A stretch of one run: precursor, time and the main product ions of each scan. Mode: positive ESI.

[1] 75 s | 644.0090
m/z:101.0719, ab:17
m/z:136.0621, ab:13
m/z:155.0815, ab:19
m/z:173.0888, ab:25
m/z:195.0036, ab:16
m/z:201.0903, ab:20
m/z:226.1169, ab:14
m/z:227.1177, ab:15
m/z:268.1295, ab:12
m/z:310.1191, ab:18
m/z:322.9863, ab:12
m/z:338.1063, ab:13
m/z:342.0065, ab:15
m/z:351.1661, ab:12
m/z:357.1884, ab:16
m/z:392.0541, ab:12
m/z:430.1559, ab:14
m/z:443.2184, ab:25
m/z:456.2192, ab:12
m/z:469.0869, ab:13
m/z:487.2184, ab:100
m/z:488.2254, ab:14
m/z:521.2626, ab:19
m/z:526.2250, ab:12
m/z:528.1096, ab:12
m/z:535.1840, ab:12
m/z:559.2410, ab:11
m/z:567.2601, ab:13

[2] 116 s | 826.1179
m/z:146.0601, ab:3
m/z:188.0704, ab:31
m/z:189.0743, ab:6
m/z:205.0970, ab:13
m/z:540.0090, ab:1
m/z:622.0283, ab:100
m/z:623.0337, ab:14
m/z:624.0432, ab:2

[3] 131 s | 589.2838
m/z:115.0493, ab:8
m/z:115.0885, ab:7
m/z:122.0715, ab:7
m/z:173.1270, ab:11
m/z:174.0835, ab:5
m/z:187.1080, ab:86
m/z:188.1126, ab:10
m/z:197.1319, ab:6
m/z:198.0895, ab:7
m/z:202.0817, ab:47
m/z:208.1113, ab:5
m/z:214.0889, ab:6
m/z:216.0949, ab:6
m/z:226.1208, ab:5
m/z:250.0856, ab:6
m/z:257.1194, ab:15
m/z:258.1064, ab:8
m/z:259.1033, ab:12
m/z:268.0947, ab:16
m/z:275.1355, ab:8
m/z:285.1183, ab:100
m/z:286.1057, ab:15
m/z:303.1288, ab:82
m/z:304.1111, ab:8
m/z:356.1935, ab:7
m/z:357.1820, ab:6
m/z:384.1852, ab:12
m/z:385.1666, ab:8

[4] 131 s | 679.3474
m/z:110.0743, ab:25
m/z:155.0951, ab:32
m/z:156.0958, ab:15
m/z:189.0854, ab:15
m/z:227.1026, ab:15
m/z:228.1045, ab:14
m/z:244.1329, ab:34
m/z:249.0983, ab:49
m/z:266.1258, ab:77
m/z:273.1111, ab:13
m/z:281.1710, ab:14
m/z:305.1414, ab:36
m/z:323.1423, ab:30
m/z:324.1520, ab:19
m/z:333.1295, ab:16
m/z:342.1662, ab:13
m/z:373.1964, ab:13
m/z:408.2387, ab:36
m/z:409.2327, ab:18
m/z:414.3892, ab:14
m/z:436.2295, ab:100
m/z:437.2294, ab:28
m/z:443.1654, ab:19
m/z:522.2093, ab:13
m/z:543.7035, ab:15
m/z:605.3638, ab:13
m/z:676.2841, ab:13
m/z:679.3541, ab:53

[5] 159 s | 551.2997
m/z:86.0965, ab:9
m/z:120.0835, ab:3
m/z:126.0555, ab:2
m/z:129.1009, ab:2
m/z:136.0748, ab:3
m/z:141.1031, ab:4
m/z:155.1179, ab:6
m/z:159.0892, ab:3
m/z:169.1332, ab:3
m/z:173.1299, ab:2
m/z:183.1137, ab:9
m/z:183.1497, ab:3
m/z:195.1121, ab:4
m/z:200.1389, ab:41
m/z:201.1410, ab:4
m/z:212.0992, ab:2
m/z:215.1395, ab:6
m/z:222.1230, ab:3
m/z:228.1338, ab:8
m/z:229.1545, ab:39
m/z:230.1567, ab:4
m/z:325.1871, ab:4
m/z:326.2076, ab:100
m/z:327.2120, ab:14
m/z:389.2142, ab:5
m/z:389.7121, ab:3
m/z:437.7375, ab:17
m/z:438.2374, ab:11

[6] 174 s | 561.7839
m/z:86.0963, ab:5
m/z:120.0800, ab:8
m/z:136.0756, ab:100
m/z:137.0789, ab:10
m/z:143.1184, ab:4
m/z:155.0442, ab:4
m/z:197.1278, ab:3
m/z:201.1239, ab:4
m/z:213.0863, ab:4
m/z:217.1336, ab:48
m/z:218.1395, ab:14
m/z:230.1130, ab:15
m/z:235.1427, ab:64
m/z:236.1464, ab:15
m/z:245.1288, ab:22
m/z:246.1338, ab:5
m/z:263.1374, ab:14
m/z:264.1439, ab:4
m/z:309.1590, ab:4
m/z:337.2224, ab:7
m/z:360.1944, ab:6
m/z:361.1969, ab:4
m/z:430.7190, ab:10
m/z:431.2216, ab:12
m/z:431.7206, ab:4
m/z:502.2607, ab:6
m/z:513.2335, ab:3
m/z:527.2980, ab:6

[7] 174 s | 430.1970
m/z:86.0960, ab:10
m/z:188.0728, ab:6
m/z:215.1361, ab:3
m/z:217.1372, ab:4
m/z:260.1326, ab:7
m/z:270.1379, ab:4
m/z:287.1512, ab:4
m/z:294.1501, ab:3
m/z:296.1592, ab:7
m/z:301.1275, ab:3
m/z:310.1602, ab:27
m/z:311.1606, ab:5
m/z:316.1422, ab:10
m/z:317.1479, ab:6
m/z:329.1175, ab:4
m/z:330.1343, ab:10
m/z:363.1571, ab:4
m/z:365.6786, ab:7
m/z:366.1859, ab:8
m/z:372.1587, ab:5
m/z:380.6631, ab:100
m/z:381.1637, ab:27
m/z:381.6652, ab:5
m/z:382.6623, ab:5
m/z:396.2032, ab:4
m/z:408.1862, ab:4
m/z:423.1854, ab:6
m/z:430.1954, ab:34

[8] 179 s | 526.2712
m/z:86.0952, ab:7
m/z:155.0828, ab:13
m/z:169.1318, ab:8
m/z:171.1490, ab:12
m/z:183.1470, ab:7
m/z:217.1333, ab:16
m/z:229.1544, ab:100
m/z:230.1587, ab:13
m/z:245.1255, ab:15
m/z:263.1379, ab:8
m/z:286.1755, ab:13
m/z:287.1046, ab:9
m/z:302.1500, ab:7
m/z:341.1511, ab:10
m/z:342.1843, ab:6
m/z:343.1692, ab:14
m/z:353.1461, ab:9
m/z:361.1741, ab:8
m/z:371.1587, ab:17
m/z:372.1595, ab:8
m/z:379.1930, ab:10
m/z:383.2325, ab:18
m/z:389.1696, ab:18
m/z:390.1690, ab:8
m/z:399.2018, ab:20
m/z:400.2018, ab:10
m/z:425.2123, ab:16
m/z:508.2370, ab:7

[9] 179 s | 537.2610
m/z:86.0949, ab:78
m/z:129.1029, ab:62
m/z:150.0939, ab:55
m/z:180.1040, ab:36
m/z:213.1613, ab:48
m/z:215.1421, ab:47
m/z:216.1248, ab:74
m/z:235.1454, ab:38
m/z:239.1179, ab:35
m/z:244.1311, ab:43
m/z:253.1610, ab:38
m/z:280.1131, ab:45
m/z:281.1693, ab:37
m/z:313.1550, ab:41
m/z:314.1597, ab:46
m/z:315.1719, ab:67
m/z:333.1840, ab:36
m/z:361.1760, ab:94
m/z:379.1880, ab:48
m/z:405.2046, ab:73
m/z:417.1208, ab:35
m/z:438.7024, ab:37
m/z:446.2428, ab:49
m/z:495.2394, ab:42
m/z:495.7469, ab:100
m/z:496.2404, ab:40
m/z:511.2608, ab:74
m/z:519.7565, ab:49

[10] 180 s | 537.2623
m/z:86.0998, ab:47
m/z:136.0752, ab:72
m/z:150.0943, ab:44
m/z:156.0775, ab:52
m/z:171.0773, ab:47
m/z:174.1303, ab:34
m/z:181.1024, ab:40
m/z:183.1528, ab:33
m/z:198.1120, ab:42
m/z:207.0988, ab:32
m/z:216.1245, ab:33
m/z:261.1486, ab:50
m/z:268.1339, ab:34
m/z:280.1186, ab:93
m/z:295.1096, ab:63
m/z:310.6725, ab:34
m/z:313.1539, ab:82
m/z:315.1673, ab:33
m/z:333.1752, ab:37
m/z:343.1601, ab:41
m/z:361.1937, ab:54
m/z:411.1715, ab:33
m/z:418.2230, ab:40
m/z:495.2465, ab:39
m/z:495.7338, ab:100
m/z:510.2460, ab:37
m/z:516.7137, ab:33
m/z:519.7472, ab:49

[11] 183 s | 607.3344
m/z:86.0975, ab:10
m/z:133.0621, ab:9
m/z:136.0768, ab:16
m/z:155.0815, ab:12
m/z:185.1667, ab:13
m/z:211.1458, ab:13
m/z:213.0886, ab:13
m/z:213.1592, ab:20
m/z:214.0952, ab:8
m/z:217.1260, ab:9
m/z:229.1528, ab:11
m/z:230.1135, ab:100
m/z:231.1179, ab:16
m/z:233.1310, ab:6
m/z:240.1339, ab:6
m/z:240.1727, ab:7
m/z:245.1288, ab:8
m/z:252.1387, ab:6
m/z:261.1273, ab:8
m/z:263.1419, ab:6
m/z:337.2234, ab:18
m/z:365.2149, ab:22
m/z:376.2276, ab:12
m/z:380.1908, ab:8
m/z:408.1808, ab:6
m/z:473.2727, ab:12
m/z:553.7847, ab:6
m/z:594.3214, ab:8

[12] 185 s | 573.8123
m/z:98.0597, ab:3
m/z:116.0681, ab:3
m/z:120.0812, ab:3
m/z:126.0577, ab:2
m/z:171.1495, ab:44
m/z:172.1483, ab:5
m/z:195.1133, ab:3
m/z:199.1432, ab:11
m/z:200.1444, ab:3
m/z:217.1334, ab:3
m/z:218.1351, ab:3
m/z:246.1307, ab:3
m/z:342.1845, ab:3
m/z:344.1857, ab:5
m/z:366.1570, ab:4
m/z:376.6797, ab:4
m/z:416.2082, ab:3
m/z:425.2081, ab:3
m/z:425.7159, ab:4
m/z:426.2163, ab:33
m/z:426.7197, ab:12
m/z:427.2115, ab:3
m/z:455.2701, ab:3
m/z:474.7427, ab:100
m/z:475.2459, ab:58
m/z:475.7440, ab:19
m/z:476.2509, ab:7
m/z:494.2220, ab:3

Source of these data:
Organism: Cutibacterium acnes
Acquired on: maXis
This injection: time: 72 h anaerobic incubation; strain: Propionibacterium acnes HL036PA2; medium: reinforced clostridial medium with bile salts; method: polar C18 reverse phase, positive ESI, maXis Q-ToF; material: bacterial culture; extract: methanol
Dataset: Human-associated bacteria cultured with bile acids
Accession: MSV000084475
